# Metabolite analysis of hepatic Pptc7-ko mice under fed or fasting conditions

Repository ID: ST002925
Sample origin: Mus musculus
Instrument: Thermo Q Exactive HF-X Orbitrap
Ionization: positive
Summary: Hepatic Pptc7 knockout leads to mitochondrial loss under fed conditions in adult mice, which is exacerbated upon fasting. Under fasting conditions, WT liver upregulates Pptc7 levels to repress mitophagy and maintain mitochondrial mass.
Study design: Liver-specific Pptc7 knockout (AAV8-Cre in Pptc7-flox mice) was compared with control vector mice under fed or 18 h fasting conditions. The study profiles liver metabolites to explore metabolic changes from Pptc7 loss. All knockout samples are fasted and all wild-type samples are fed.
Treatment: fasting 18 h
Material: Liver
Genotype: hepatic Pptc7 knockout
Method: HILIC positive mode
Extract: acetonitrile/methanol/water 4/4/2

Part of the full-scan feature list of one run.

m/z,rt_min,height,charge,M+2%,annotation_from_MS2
336.0871,11.68,1.6e7,1,3,
304.1753,11.68,3.8e6,1,-,
136.0618,11.75,4.9e6,1,-,C5H6N5+
261.1446,11.77,3.1e8,1,1,C11H21N2O5+
88.0763,11.80,3.5e6,1,-,
489.1146,11.81,1.5e7,1,3,Citicoline; C14H27N4O11P2 [M]+
669.0789,11.82,5.9e6,1,48,
613.1593,11.83,8.4e7,1,11,
156.0768,11.83,2.6e7,1,1,C6H9N3O2 [M+H]+
744.0826,11.83,8.0e6,1,7,
635.1412,11.83,4.1e6,1,11,
651.1151,11.84,6.6e6,1,18,
234.1084,11.84,4.5e6,1,-,C8H16N3O5+
174.8959,11.95,4.8e6,-,-,
156.0421,11.96,3.7e6,1,8,
701.4094,11.98,4.3e6,1,16,
296.0658,11.98,4.0e6,1,6,
212.8517,11.99,3.8e6,-,-,
94.9301,12.00,7.5e6,-,-,
136.9403,12.02,1.6e8,1,16,
234.9172,12.02,9.3e7,1,22,
332.8939,12.02,6.4e7,1,29,
176.8753,12.02,1.3e7,-,-,
528.8482,12.02,1.1e7,1,44,
626.8251,12.02,6.2e6,1,46,
430.8711,12.04,1.2e7,1,38,
414.8970,12.05,8.3e6,-,-,
512.8743,12.05,5.8e6,1,36,
79.9903,12.06,1.0e7,-,-,
316.9201,12.08,2.7e7,1,21,
218.9432,12.09,3.6e7,1,16,
398.9232,12.09,6.8e6,1,19,
496.9003,12.09,4.1e6,1,30,
214.0839,12.09,3.4e6,1,6,C8H17KNO3+
160.9013,12.11,5.2e6,1,15,
480.9263,12.11,3.4e6,1,22,
300.9461,12.12,2.1e7,1,14,
382.9491,12.13,6.5e6,1,15,
120.9664,12.14,1.7e7,1,8,
284.9722,12.16,3.8e7,1,7,
202.9692,12.16,3.0e7,1,7,
464.9524,12.16,4.5e6,1,14,
144.9274,12.17,5.1e6,1,8,
366.9753,12.19,1.2e7,-,-,
448.9783,12.19,7.8e6,-,-,
530.9815,12.19,4.3e6,1,8,
104.9927,12.20,6.9e7,1,-,
268.9983,12.21,6.2e7,1,1,
433.0044,12.21,1.2e7,1,2,
515.0076,12.21,6.5e6,1,4,
186.9954,12.22,6.5e7,1,1,
146.0188,12.22,2.7e7,1,-,
351.0012,12.22,1.7e7,1,-,
128.9536,12.22,6.7e6,1,1,
226.9877,12.22,4.1e6,1,1,
292.9593,12.22,3.5e6,1,-,
146.1176,12.24,9.1e6,1,-,C7H16NO2+
84.9118,12.48,5.6e6,-,-,
160.1333,12.56,6.9e8,1,-,C8H18NO2+
104.1074,12.64,3.8e6,-,-,C5H14NO [M]+
314.0745,12.67,3.4e6,1,-,
142.0264,12.92,2.1e7,1,1,
164.0081,12.92,3.5e6,1,1,C2H8NO4P [M+Na]+
156.0768,13.60,9.4e6,-,-,C6H9N3O2 [M+H]+
184.0734,14.32,3.2e7,1,1,C5H15NO4P+
206.0552,14.32,7.9e6,1,1,
399.1443,14.57,9.9e6,1,4,S-adenosyl-L-methionine; C15H22N6O5S [M+H]+
203.1503,15.76,1.4e7,1,-,C8H19N4O2+
203.1503,16.18,2.9e7,1,-,
191.1390,17.10,9.3e6,1,1,
147.1128,17.30,2.5e7,1,-,
130.0864,17.30,7.0e6,1,1,C6H12NO2+
133.0973,17.32,3.8e7,1,-,C5H13N2O2+
116.0709,17.32,2.4e7,1,-,C5H9NO2 [M+H]+
115.0869,17.32,6.1e6,1,-,C5H11N2O+
161.1285,18.06,1.8e7,1,-,N-Methyllysine; C7H16N2O2 [M+H]+
246.1813,18.67,5.8e7,1,1,C11H24N3O3+
161.1285,19.41,5.8e6,1,-,C7H17N2O2+
138.0581,20.25,7.3e6,1,-,
189.1597,20.55,1.4e7,1,-,C9H21N2O2+
304.2996,21.19,1.1e7,1,3,C21H38N+
686.4387,21.23,3.5e6,1,-,
663.4536,21.26,1.8e7,1,11,
685.4354,21.26,7.7e6,-,-,
304.2997,21.99,9.4e6,1,3,C21H38N+
186.9953,21.99,3.5e6,1,-,
663.4537,22.13,3.1e7,1,11,
680.4801,22.13,3.9e6,1,12,
105.0427,22.19,1.1e7,1,-,
685.4355,22.28,7.6e6,1,-,
114.0665,22.36,1.4e7,1,-,
136.0618,22.47,6.8e6,1,-,C5H6N5+
104.9927,22.86,6.0e6,-,-,
107.9672,22.86,4.5e6,-,-,
148.9934,22.86,3.6e6,1,-,
85.0766,23.01,3.3e7,-,-,
110.0716,23.01,5.0e6,-,-,
125.0710,23.02,6.0e6,1,-,C6H9N2O+
123.0555,23.03,3.3e6,-,-,
83.0609,23.04,2.6e7,1,-,
113.0712,23.04,1.8e7,1,-,
99.0557,23.04,1.8e7,1,-,
95.0608,23.04,4.9e6,1,2,
96.0687,23.04,4.6e6,1,-,
98.0718,23.05,1.0e8,1,-,
140.0818,23.05,7.5e6,1,-,C6H10N3O+
99.0750,23.05,5.0e6,1,-,
176.1055,23.08,2.3e7,1,-,
202.1086,23.08,5.4e6,1,-,C10H12N5+
84.0562,23.08,3.5e6,-,-,
112.0634,23.08,3.4e6,-,-,
81.0453,23.12,6.9e7,1,-,
167.0926,23.15,1.5e7,-,-,C7H11N4O+
124.0508,23.15,4.6e6,1,-,
84.0449,23.17,3.6e6,-,-,
107.0607,23.18,1.9e7,1,-,
68.0501,23.18,3.8e6,-,-,
124.0871,23.25,4.5e8,-,-,
179.0926,23.27,1.3e7,1,-,C8H11N4O+
166.1086,23.27,8.7e6,1,-,C7H12N5+
84.0449,23.28,3.6e6,-,-,
68.0501,23.29,3.6e6,1,-,
163.0977,23.30,1.4e7,1,-,C8H11N4+
149.0947,23.30,4.5e6,-,-,
98.0479,23.30,4.2e6,-,-,
140.0579,23.31,3.4e6,-,-,
135.0791,23.34,2.4e7,-,-,
67.0297,23.34,6.3e6,-,-,
125.0841,23.36,6.2e6,1,-,
84.0450,23.38,4.0e6,-,-,
98.0479,23.38,4.0e6,-,-,
100.0636,23.39,3.4e6,-,-,
125.0842,23.41,5.7e6,-,-,
67.0297,23.43,5.4e6,-,-,
83.0609,23.44,3.6e6,1,-,
83.0565,23.46,4.9e6,-,-,
140.0579,23.49,4.8e6,-,-,
140.0580,23.54,3.6e6,-,-,
83.0609,23.62,3.9e6,1,-,
67.0297,23.63,5.7e6,-,-,
99.0557,23.68,3.4e6,-,-,
99.0557,23.81,3.4e6,-,-,
125.0842,23.82,3.6e6,-,-,
67.0297,23.92,6.3e6,-,-,
140.0580,23.92,4.1e6,-,-,
98.0479,24.18,3.6e6,-,-,
99.0558,24.18,3.3e6,-,-,
140.0580,24.24,4.0e6,-,-,
83.0609,24.25,3.4e6,-,-,
98.0479,24.38,3.4e6,-,-,
98.0479,24.60,3.5e6,-,-,
67.0297,24.85,5.0e6,-,-,
